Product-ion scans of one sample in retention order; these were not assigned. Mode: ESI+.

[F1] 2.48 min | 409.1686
407.270 339
407.188 999
388.882 263
375.223 242
347.142 433
341.242 198
337.095 324
329.001 314
327.878 202
298.234 296
269.030 299
251.099 343
245.077 292
234.067 263
233.071 487
200.897 256
166.007 335
124.037 443

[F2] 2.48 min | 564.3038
517.268 106
516.273 287
515.268 999
391.197 150
347.168 160
303.143 441
293.129 124
283.176 98
259.117 301
239.150 132
229.106 125
215.089 113
195.123 115
185.080 115
177.112 134
171.067 95
153.057 97
133.085 121

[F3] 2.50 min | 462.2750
447.283 31
447.253 27
446.269 226
445.340 32
445.262 999
428.252 27
314.099 39
304.094 112
303.086 149
293.129 35
224.042 32
195.121 53
189.112 122
177.113 73
151.097 27
146.082 27
145.083 49
133.086 72

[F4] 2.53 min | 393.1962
391.221 716
391.181 849
356.102 541
345.158 466
331.220 225
320.896 358
320.005 616
312.099 808
303.141 591
302.000 708
293.123 674
286.877 599
227.055 708
189.048 558
176.943 150
149.024 416
129.090 999
99.990 824

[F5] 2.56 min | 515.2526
513.272 360
512.276 999
391.201 121
347.168 365
340.905 104
317.157 166
303.145 312
285.128 106
259.116 656
239.151 99
229.110 99
216.095 110
215.087 272
195.116 102
153.055 429
151.098 131
141.064 102
133.080 155

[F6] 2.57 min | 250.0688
237.025 999
231.021 336
219.017 845
201.007 333
193.063 766
184.056 713
175.050 380
163.053 380
159.000 602
154.034 483
154.026 412
151.033 322
133.049 466
115.040 694
107.061 261
107.046 351
99.044 340
98.972 354

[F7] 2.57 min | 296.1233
294.124 647
262.951 206
251.085 292
250.077 339
248.936 212
211.056 300
203.059 275
195.065 327
193.061 225
192.071 252
181.045 219
177.003 217
135.052 217
133.051 999
116.047 210
115.037 729
97.025 227
87.042 369

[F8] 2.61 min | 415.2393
399.134 107
372.230 185
371.224 208
327.203 121
315.136 526
293.126 195
283.172 131
279.972 112
233.083 111
222.143 114
202.105 103
178.109 146
177.112 696
175.099 114
167.036 117
149.034 107
133.085 999
89.058 649

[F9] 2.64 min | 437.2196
435.221 227
435.183 140
405.219 153
397.077 219
391.133 155
389.109 170
377.692 178
352.101 174
335.120 257
334.117 134
326.824 140
315.140 999
283.104 155
273.035 151
217.124 132
194.034 176
189.923 159
127.018 255

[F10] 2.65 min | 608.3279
560.298 240
559.295 999
435.224 270
392.203 109
391.196 646
347.170 416
315.137 365
304.151 107
303.143 275
285.133 208
259.117 332
241.107 168
239.148 214
215.091 145
195.122 162
171.064 107
153.053 325
133.083 148

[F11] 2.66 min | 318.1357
316.142 735
303.144 918
295.111 235
263.106 583
261.092 290
259.119 223
241.106 300
239.150 242
229.102 212
219.080 999
193.062 462
153.053 487
151.095 678
143.067 223
141.094 224
133.085 338
127.039 248
125.057 418

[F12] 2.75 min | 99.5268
99.524 176
97.006 999

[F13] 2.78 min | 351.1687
349.181 252
347.167 228
305.158 318
303.146 213
261.129 658
259.115 125
241.103 120
218.107 147
217.103 595
197.079 115
177.109 118
174.084 195
173.078 999
153.054 440
133.086 208
129.051 479
109.027 132
89.057 256

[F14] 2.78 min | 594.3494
579.344 96
578.345 218
577.339 999
525.282 70
409.241 35
359.154 65
283.177 101
260.035 49
239.147 65
195.122 43
177.111 108
134.086 35
133.171 40
133.084 102
107.066 71
101.058 111
99.046 37
89.058 41

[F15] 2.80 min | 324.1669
322.144 453
303.161 276
295.092 311
285.129 299
274.189 279
259.119 395
241.110 459
239.155 517
197.081 285
195.123 398
170.044 349
153.054 999
151.095 874
151.052 340
133.087 529
125.062 349
107.068 398
89.058 447

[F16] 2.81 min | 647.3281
479.258 534
475.521 298
436.219 303
435.225 847
391.197 753
347.178 460
337.151 311
335.103 280
330.165 311
329.162 301
307.174 298
303.152 999
285.129 944
259.113 591
239.149 400
233.064 301
133.083 419
125.059 332

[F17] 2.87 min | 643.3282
623.373 143
583.756 117
459.118 122
435.224 116
403.690 172
391.200 117
383.176 307
382.183 127
381.685 403
381.178 999
375.198 133
370.991 114
365.158 120
358.356 129
328.148 131
195.078 124
159.025 109
155.079 119

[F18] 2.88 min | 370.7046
347.174 281
329.167 290
305.153 362
303.140 442
285.132 349
261.131 740
259.121 213
241.107 299
239.148 445
217.104 999
195.123 541
175.097 208
173.079 627
153.055 582
151.097 594
133.084 715
109.027 503
89.060 576

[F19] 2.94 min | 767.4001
735.404 648
568.305 233
567.298 666
524.279 235
523.276 626
479.249 999
435.223 892
391.196 882
373.183 186
347.169 639
329.161 343
303.144 439
285.134 383
259.115 266
241.107 330
215.091 221
177.112 188
109.027 224

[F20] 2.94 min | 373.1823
350.406 306
348.171 372
347.165 306
325.124 270
305.157 398
261.128 999
242.162 276
229.106 304
217.105 997
195.119 447
177.110 453
173.075 798
168.127 304
153.055 327
133.084 828
129.051 952
109.027 353
89.060 761

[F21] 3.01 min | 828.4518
780.434 122
779.433 374
611.329 107
567.301 227
523.275 287
480.250 112
479.248 496
436.227 148
435.224 775
391.195 999
347.171 324
329.159 127
303.145 252
285.135 295
241.109 200
153.055 413
133.085 136
109.026 163

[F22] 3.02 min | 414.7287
413.182 231
393.205 300
391.198 519
349.184 429
347.168 397
327.199 215
305.158 619
283.174 207
261.130 999
239.145 453
217.102 658
195.123 615
173.076 536
153.054 330
151.096 347
133.084 420
109.027 303
89.058 418

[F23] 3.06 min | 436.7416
435.218 321
393.205 436
391.197 310
349.181 588
347.167 341
327.199 297
305.157 999
303.139 464
283.176 529
261.129 603
239.145 627
217.104 569
195.122 913
177.111 312
173.078 500
153.054 416
133.087 714
89.060 892

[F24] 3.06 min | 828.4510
780.441 234
779.423 514
611.329 455
568.311 191
567.302 889
524.276 371
523.276 999
479.245 641
461.231 187
435.219 566
373.185 208
347.165 217
329.156 393
285.130 471
241.103 232
177.109 218
153.057 236
133.086 319

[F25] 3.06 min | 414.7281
391.198 567
390.171 562
347.174 460
339.171 314
327.202 401
317.150 532
305.153 578
285.132 431
261.130 749
259.116 379
240.147 260
239.145 491
217.109 343
195.118 615
173.077 999
153.053 325
133.085 549
109.029 392

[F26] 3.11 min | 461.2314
437.234 193
435.220 306
413.176 222
393.208 465
349.182 648
347.171 256
327.206 187
305.156 999
283.183 187
262.133 136
261.131 902
217.103 340
195.122 305
177.108 176
173.080 292
153.057 203
151.094 254
133.083 304

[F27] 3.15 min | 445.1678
443.239 999
442.748 104
437.837 115
425.705 103
420.737 108
409.260 99
401.143 102
400.165 176
378.149 177
359.683 103
356.146 102
347.177 112
345.329 112
251.092 107
233.064 126
151.094 172
119.084 130
81.031 99

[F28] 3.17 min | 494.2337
492.241 355
491.747 648
491.243 999
479.242 200
435.226 325
393.209 333
391.199 225
349.179 374
305.163 418
285.156 193
283.175 454
277.094 181
261.128 872
239.151 675
233.066 253
195.122 560
177.110 251
133.087 195

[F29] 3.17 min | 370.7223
362.224 70
358.089 86
354.879 75
308.914 74
277.094 81
211.170 92
199.122 94
189.037 75
181.044 105
179.125 70
177.112 369
166.088 264
155.096 98
145.074 76
134.083 90
133.085 954
103.072 72
89.059 999

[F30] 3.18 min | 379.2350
373.214 696
370.732 428
368.884 691
358.097 464
334.169 459
306.072 428
304.886 459
285.053 464
278.096 571
206.995 504
188.139 450
188.105 669
177.115 999
133.083 682
123.041 424
120.082 401
101.057 433
89.057 633

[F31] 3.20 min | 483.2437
479.246 567
457.201 250
437.234 269
435.217 211
393.215 545
350.184 239
349.185 999
305.154 544
283.170 319
261.133 675
241.107 294
239.148 300
218.106 332
217.107 464
195.118 211
153.052 332
133.084 407
89.059 212

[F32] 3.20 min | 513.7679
501.234 428
490.268 377
489.257 685
487.280 355
455.467 303
437.242 367
393.208 832
391.194 362
349.186 343
347.172 399
329.164 350
305.155 879
277.096 446
261.134 999
217.104 306
189.041 318
173.080 443
89.059 465

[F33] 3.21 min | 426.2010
407.106 351
406.215 627
399.867 331
387.879 324
376.202 314
367.181 327
364.065 348
341.234 338
299.896 348
241.858 403
239.098 310
216.023 348
206.021 314
202.105 331
173.095 369
157.099 310
111.043 345
89.058 999

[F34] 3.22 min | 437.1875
434.231 54
415.702 55
415.204 172
414.702 531
414.199 999
404.208 78
403.714 100
403.207 227
392.189 81
347.135 86
303.109 86
277.094 127
262.129 106
251.081 174
233.073 170
207.053 50
196.083 80
189.043 92

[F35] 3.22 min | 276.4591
271.127 690
268.958 950
266.946 536
258.902 439
257.242 406
251.077 503
244.095 674
239.153 154
233.066 658
230.930 682
225.062 560
215.060 512
189.041 447
181.038 699
161.062 731
107.048 999

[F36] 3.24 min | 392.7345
391.217 858
391.085 826
377.386 755
373.127 724
368.930 881
364.916 787
359.083 684
356.892 590
347.133 771
302.880 763
232.125 999
221.021 771
218.074 684
210.117 700
201.016 802
177.108 802
144.074 574
105.071 787

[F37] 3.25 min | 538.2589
536.283 353
535.271 684
531.185 309
501.227 356
491.050 384
437.232 634
361.696 415
361.185 643
358.685 322
349.187 999
341.145 331
333.852 365
305.155 334
298.815 403
267.069 322
217.116 350
133.085 518
89.053 331

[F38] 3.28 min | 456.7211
436.709 176
436.214 999
426.722 144
426.225 158
425.723 585
425.222 930
414.703 94
392.690 132
392.181 105
347.139 93
277.096 200
251.080 215
233.067 294
218.097 196
207.049 136
196.083 195
133.084 134
89.056 99

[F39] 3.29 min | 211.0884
166.064 22
150.064 114
149.059 999
106.037 69
105.031 332

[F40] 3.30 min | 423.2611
421.149 174
417.238 285
406.244 214
405.860 184
405.194 179
381.046 395
362.956 204
297.086 234
294.980 177
271.127 181
270.030 181
236.967 207
233.066 443
210.116 223
196.081 181
163.094 172
111.081 174
89.057 999

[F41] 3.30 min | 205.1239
195.075 685
187.996 504
184.995 669
181.033 694
176.076 999
169.991 545
168.918 727
167.916 710
156.033 892
152.948 702
105.029 876

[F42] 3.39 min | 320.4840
315.155 579
302.090 80
296.021 320
276.152 480
262.135 87
251.078 999
249.101 346
244.082 692
240.111 460
236.968 146
222.961 552
218.101 626
174.072 966
169.048 493
143.108 832
119.022 120
111.901 120
90.106 120

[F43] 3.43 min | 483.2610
479.249 66
327.198 67
298.177 60
243.154 76
232.130 139
221.138 99
210.123 66
199.122 63
177.111 360
175.093 94
166.088 91
151.094 82
134.088 184
133.086 999
131.073 95
102.068 79
89.059 645
87.042 89

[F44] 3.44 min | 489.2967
486.590 333
483.269 556
480.800 330
459.118 385
452.848 317
439.012 301
416.211 301
380.837 314
371.219 349
333.064 417
306.142 320
301.091 278
274.935 330
195.122 310
177.114 559
133.082 902
107.082 314
89.060 999

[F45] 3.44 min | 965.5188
908.313 645
895.617 535
875.823 676
819.693 818
805.370 811
762.185 763
682.109 865
602.185 676
581.742 999
566.885 551
543.941 645
521.608 763
516.278 975
438.861 645
285.070 653
271.097 700
243.124 818
232.104 566

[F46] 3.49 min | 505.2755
498.990 290
470.246 237
455.818 255
439.137 237
414.289 246
388.884 243
367.943 373
317.015 265
264.131 246
245.876 380
182.051 237
177.108 906
135.109 246
134.089 324
133.087 999
127.072 271
115.024 318
89.060 986

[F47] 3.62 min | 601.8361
441.272 45
371.226 55
353.216 78
327.200 87
283.173 133
265.162 106
243.152 51
239.146 53
221.138 261
219.121 55
199.126 107
177.112 699
175.100 62
133.085 999
131.068 95
124.080 52
117.091 66
89.059 387

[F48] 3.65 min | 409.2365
407.197 216
407.156 140
401.149 143
388.900 150
384.877 164
378.880 143
327.198 158
283.175 314
261.912 161
257.864 184
232.054 136
223.151 143
199.128 140
177.110 424
167.083 145
133.085 999
111.069 157
89.060 509

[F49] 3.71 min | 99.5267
97.031 703
91.025 804
90.521 999

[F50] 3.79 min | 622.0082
589.942 483
540.019 999
526.654 624
475.990 647
432.312 549
407.113 596
394.762 507
394.336 601
391.989 586
390.367 455
369.133 450
346.181 540
332.937 699
329.958 507
311.082 563
266.934 469
249.120 488
137.059 469

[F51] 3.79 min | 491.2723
459.288 222
417.224 144
371.229 223
336.379 162
287.145 145
283.172 199
265.166 292
221.139 237
177.112 779
176.118 141
175.099 223
164.104 140
155.099 195
133.086 587
124.078 181
117.091 202
107.068 203
89.059 999

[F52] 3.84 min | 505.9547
504.258 539
493.173 386
483.650 381
447.825 400
426.454 490
413.157 400
412.968 643
395.091 400
374.131 435
360.121 455
355.102 400
329.016 480
190.052 514
163.118 490
133.090 939
103.075 509
99.044 440
89.062 999

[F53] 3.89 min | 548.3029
546.364 276
546.210 597
545.224 335
533.276 245
482.585 270
450.259 307
298.173 245
243.148 298
193.083 250
177.116 614
134.092 259
133.114 267
133.081 999
133.063 298
131.071 259
117.090 324
100.047 259
89.059 259

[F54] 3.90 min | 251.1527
235.992 122
234.952 999
233.150 352
232.921 79
215.924 274
198.931 134
194.945 129
186.917 48
147.101 337

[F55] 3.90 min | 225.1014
206.977 182
206.923 539
206.036 357
205.060 856
193.116 508
188.956 849
182.990 349
172.969 999
170.952 547
166.959 539
158.061 825
152.949 714

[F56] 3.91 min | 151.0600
133.949 593
128.049 999
113.963 861
90.975 524

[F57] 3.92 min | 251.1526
235.061 60
234.947 999
228.958 186
223.089 186
216.941 220
192.937 181
163.027 218
153.095 225

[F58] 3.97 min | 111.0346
100.030 999
97.028 768
96.009 916
87.004 906
79.015 833

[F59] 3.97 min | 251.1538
243.132 228
235.939 42
234.949 999
233.107 354
228.963 203
216.973 242
204.160 445
198.928 459
197.133 343
100.075 326

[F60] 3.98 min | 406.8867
405.256 851
405.234 882
404.722 757
371.884 593
370.872 999
358.380 648
349.171 609
343.223 601
326.807 702
325.973 663
320.853 905
314.860 632
290.116 788
269.172 656
252.870 702
203.068 780
171.034 726
123.116 734

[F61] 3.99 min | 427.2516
408.891 794
408.851 698
380.076 691
377.874 948
377.273 654
358.864 639
337.976 573
337.059 558
331.896 712
291.982 771
262.924 749
251.072 727
217.121 595
215.037 566
202.112 999
189.086 544
153.051 573
134.996 794

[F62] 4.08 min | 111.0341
101.509 130
99.531 688
97.027 185
92.048 164
90.524 999

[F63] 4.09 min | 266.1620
261.027 415
248.165 415
244.093 999
230.922 872
212.912 450
195.014 485
187.906 717
167.071 584
133.096 295

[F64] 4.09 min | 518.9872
515.874 513
507.503 750
498.492 999
486.477 438
452.505 501
443.235 498
354.231 419
293.169 434
226.814 407
196.082 782
193.069 403
185.085 490
177.112 639
175.093 466
134.126 399
133.084 825
89.059 770
87.043 454

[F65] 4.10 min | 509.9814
498.994 368
498.504 374
480.878 221
475.078 210
437.205 248
434.271 214
403.244 271
371.335 268
324.055 239
323.231 216
259.080 216
238.097 230
218.095 295
195.118 216
177.112 286
133.084 999
89.061 507
87.037 275

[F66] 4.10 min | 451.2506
449.250 999
409.710 161
405.206 179
355.110 164
337.047 245
335.179 517
310.167 243
309.162 263
261.103 185
251.119 161
200.113 213
196.088 172
195.092 207
193.056 159
181.081 213
167.111 250
103.073 267
87.040 196

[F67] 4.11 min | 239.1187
223.120 54
213.085 61
173.003 26
164.078 103
163.120 73
163.076 999
161.191 90
117.088 170
105.034 112

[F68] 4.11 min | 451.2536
449.252 959
448.910 611
433.872 814
433.246 444
431.235 418
402.095 603
349.197 550
311.132 435
309.172 484
291.150 537
285.192 563
251.119 524
247.133 533
211.043 545
161.116 422
117.090 999
103.075 779
89.058 836

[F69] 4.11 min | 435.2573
433.272 999
433.217 365
419.958 443
408.792 501
408.165 435
403.254 377
403.220 369
343.106 385
324.815 509
322.886 373
319.148 424
304.916 292
303.155 346
298.139 373
292.035 319
266.078 505
264.038 327
261.024 334

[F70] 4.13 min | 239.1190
232.943 163
218.027 161
203.047 145
184.872 81
177.171 145
164.077 312
163.073 999
155.105 167
123.906 42
117.089 242
107.082 145
90.981 165

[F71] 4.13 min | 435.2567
433.258 999
433.199 712
395.118 844
389.063 666
352.146 658
341.046 774
338.066 558
321.372 751
283.092 743
272.108 619
256.863 859
243.921 681
211.082 619
209.079 743
193.089 588
191.067 689
171.105 673
101.056 612

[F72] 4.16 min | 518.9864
516.305 305
507.497 999
502.944 309
498.493 608
406.468 388
405.123 344
395.479 309
375.214 423
319.192 309
300.118 375
283.185 420
277.112 309
177.116 366
147.098 445
117.090 560
109.066 312
104.082 312
103.074 350

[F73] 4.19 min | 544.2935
542.359 691
533.835 668
507.500 999
471.987 548
466.088 563
446.002 706
440.228 609
397.277 548
386.841 849
360.366 541
359.165 586
239.158 586
196.091 766
177.055 728
147.099 533
133.026 661
131.047 789
117.092 571

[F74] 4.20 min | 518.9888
517.318 502
517.262 613
516.486 444
515.816 512
508.001 999
507.489 840
503.169 569
499.000 439
480.481 603
477.744 444
386.935 458
309.135 468
251.100 415
220.790 656
133.086 512
101.063 492
89.058 512
87.042 488

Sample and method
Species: Homo sapiens
MS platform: maXis
This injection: material: facial skin swab; method: C18 reverse phase, ESI positive, maXis; clinical group: healthy; extract: ethanol-water 1:1
Title: Shiseido skin samples
